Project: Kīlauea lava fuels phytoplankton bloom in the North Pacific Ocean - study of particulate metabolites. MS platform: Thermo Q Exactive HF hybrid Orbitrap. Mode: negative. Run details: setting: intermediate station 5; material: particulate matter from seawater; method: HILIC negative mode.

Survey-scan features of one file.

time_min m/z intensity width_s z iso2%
17.74 107.035 4.6e5 6 - -
17.76 94.979 1.7e6 38 - -
17.80 61.002 4.3e5 6 - -
17.82 60.983 7.1e5 7 - -
17.88 60.869 3.7e5 7 - -
17.99 60.982 4.4e5 5 - -
18.03 106.040 1.1e6 4 1 -
18.05 83.024 3.9e5 5 - -
18.08 134.981 7.8e5 106 - -
18.12 106.040 1.3e6 3 - -
18.12 107.035 5.3e5 10 - -
18.23 60.869 3.7e5 13 - -
18.28 60.983 6.5e5 24 - -
18.28 114.935 3.8e5 78 - -
18.31 106.040 1.9e6 5 - -
18.31 107.035 6.8e5 7 - -
18.31 109.040 6.1e5 6 - -
18.31 83.024 5.8e5 4 - -
18.38 60.983 5.4e5 13 - -
18.40 62.996 4.2e6 113 - -
18.40 76.990 1.4e6 169 - -
18.44 94.979 1.6e6 7 - -
18.50 134.981 8.1e5 36 - -
18.54 61.001 6.8e5 54 - -
18.55 94.979 1.6e6 10 - -
18.57 102.988 9.8e5 119 - -
18.58 114.935 4.3e5 15 - -
18.66 107.035 4.1e5 4 - -
18.66 109.040 3.9e5 4 - -
18.76 60.983 6.6e5 40 - -
18.76 346.872 3.7e5 190 - -
18.86 123.901 7.6e5 117 - -
18.87 94.979 1.6e6 21 - -
18.89 238.892 7.8e5 10 - -
18.90 106.040 7.8e5 4 - -
18.90 107.035 4.6e5 4 - -
18.92 61.115 4.3e5 23 - -
18.92 114.935 4.2e5 16 - -
18.96 134.981 6.9e5 4 - -
19.01 60.983 7.0e5 10 - -
19.02 102.988 1.1e6 15 - -
19.10 76.990 1.5e6 36 - -
19.12 114.935 4.1e5 6 - -
19.15 94.979 1.6e6 76 - -
19.19 106.040 1.1e6 8 - -
19.19 107.035 4.6e5 5 - -
19.24 114.935 4.4e5 7 - -
19.25 134.981 8.1e5 59 - -
19.27 60.983 6.2e5 27 - -
19.33 61.115 3.9e5 11 - -
19.33 60.869 3.8e5 9 - -
19.33 114.935 3.5e5 14 - -
19.41 107.035 5.7e5 7 - -
19.42 62.996 4.3e6 36 - -
19.45 60.869 3.6e5 4 - -
19.53 61.002 4.3e5 5 - -
19.54 60.983 6.6e5 22 - -
19.59 114.935 3.7e5 6 - -
19.64 76.990 1.3e6 32 - -
19.76 106.040 1.0e6 6 - -
19.76 107.035 4.9e5 10 - -
19.76 109.040 3.7e5 10 - -
19.82 60.983 6.4e5 7 - -
19.93 61.001 7.1e5 111 - -
19.97 114.935 3.8e5 7 - -
20.00 60.983 5.8e5 8 - -
20.08 212.075 1.2e8 43 1 5
20.08 156.012 1.4e7 24 1 5
20.08 210.059 8.1e5 17 - -
20.09 106.040 1.6e6 5 - -
20.09 80.964 1.4e6 13 - -
20.09 107.035 8.9e5 4 - -
20.09 83.024 7.7e5 5 - -
20.09 109.040 6.4e5 6 - -
20.09 226.054 5.0e5 277 - -
20.09 145.051 3.6e5 5 - -
20.12 61.002 3.8e5 5 - -
20.14 62.996 4.4e6 52 - -
20.14 75.993 1.3e6 161 1 -
20.20 106.040 1.4e6 4 - -
20.20 83.024 5.7e5 5 - -
20.22 114.935 3.7e5 16 - -
20.23 60.869 4.0e5 15 - -
20.26 214.080 3.8e5 31 - -
20.28 60.983 5.9e5 11 - -
20.38 106.040 1.4e6 4 - -
20.38 107.035 5.9e5 4 - -
20.38 109.040 5.3e5 4 - -
20.38 83.024 5.1e5 7 - -
20.41 114.935 3.7e5 7 - -
20.48 114.935 3.9e5 9 - -
20.51 60.869 4.6e5 11 - -
20.52 60.983 6.7e5 20 - -
20.61 114.935 3.8e5 6 - -
20.63 61.115 4.7e5 29 - -
20.63 60.869 3.6e5 6 - -
20.64 109.040 6.2e5 6 - -
20.67 75.993 1.3e6 81 - -
20.69 102.988 1.2e6 113 - -
20.69 134.981 8.8e5 49 - -
20.69 190.974 6.9e5 344 - -
20.73 94.979 1.5e6 12 - -
20.77 106.040 9.9e5 7 - -
20.77 60.983 5.7e5 9 - -
20.78 107.035 5.2e5 5 - -
20.81 74.993 9.3e6 387 - -
20.83 94.979 1.4e6 12 - -
20.84 132.983 2.8e6 377 - -
20.84 60.869 3.5e5 7 - -
20.86 114.935 3.6e5 8 - -
20.87 123.901 6.9e5 28 - -
20.92 60.983 6.2e5 7 - -
20.92 107.035 3.6e5 6 - -
21.02 114.935 3.9e5 10 - -
21.04 62.996 4.3e6 72 - -
21.04 60.983 6.3e5 14 - -
21.09 133.984 7.7e5 380 - -
21.13 206.952 4.4e5 303 - -
21.16 114.935 4.1e5 6 - -
21.19 60.983 6.4e5 5 - -
21.24 76.990 1.5e6 104 - -
21.24 106.040 1.2e6 7 - -
21.24 109.040 4.9e5 5 - -
21.25 61.115 4.2e5 7 - -
21.25 60.869 3.9e5 8 - -
21.30 90.970 4.4e6 382 - -
21.32 135.944 6.5e6 26 - -
21.36 184.937 4.7e5 21 - -
21.41 137.940 2.4e6 26 - -
21.41 109.941 5.6e5 22 - -
21.41 139.937 3.7e5 21 - -
21.42 160.978 4.3e5 239 - -
21.44 148.961 1.3e6 347 - -
21.47 61.115 4.1e5 14 - -
21.47 60.870 4.0e5 6 - -
21.50 102.988 1.3e6 28 - -
21.50 114.935 5.2e5 18 - -
21.53 83.024 1.9e7 3 - -
21.53 68.013 1.4e7 3 - -
21.53 106.040 1.4e7 4 - -
21.53 109.040 8.3e6 4 - -
21.53 65.013 8.2e6 5 - -
21.53 66.009 7.0e6 5 - -
21.53 65.997 6.4e6 5 - -
21.53 107.035 6.4e6 4 - -
21.53 122.035 5.6e6 4 - -
21.53 98.024 4.9e6 3 - -
21.53 92.024 4.9e6 3 - -
21.53 91.029 4.9e6 3 - -
21.53 95.024 4.2e6 3 - -
21.53 107.024 4.1e6 4 - -
21.53 82.029 3.7e6 4 - -
21.53 61.987 3.6e6 4 - -
21.53 134.035 3.5e6 4 - -
21.53 111.019 3.0e6 4 - -
21.53 136.051 2.8e6 4 - -
21.53 148.051 2.7e6 4 - -
21.53 86.024 2.7e6 5 - -
21.53 110.035 2.1e6 5 - -
21.53 137.035 2.0e6 5 - -
21.53 145.051 1.9e6 4 - -
21.53 81.045 1.9e6 4 - -
21.53 75.008 1.8e6 4 - -
21.53 131.035 1.7e6 7 - -
21.53 132.056 1.4e6 4 - -
21.53 163.062 1.4e6 4 - -
21.53 121.051 1.3e6 4 - -
21.53 120.056 1.2e6 4 - -
21.53 84.008 1.1e6 7 - -
21.53 123.055 1.1e6 5 - -
21.53 130.040 9.7e5 5 - -
21.53 87.008 9.7e5 4 - -
21.53 171.067 4.0e5 7 - -
21.53 121.028 4.0e5 4 - -
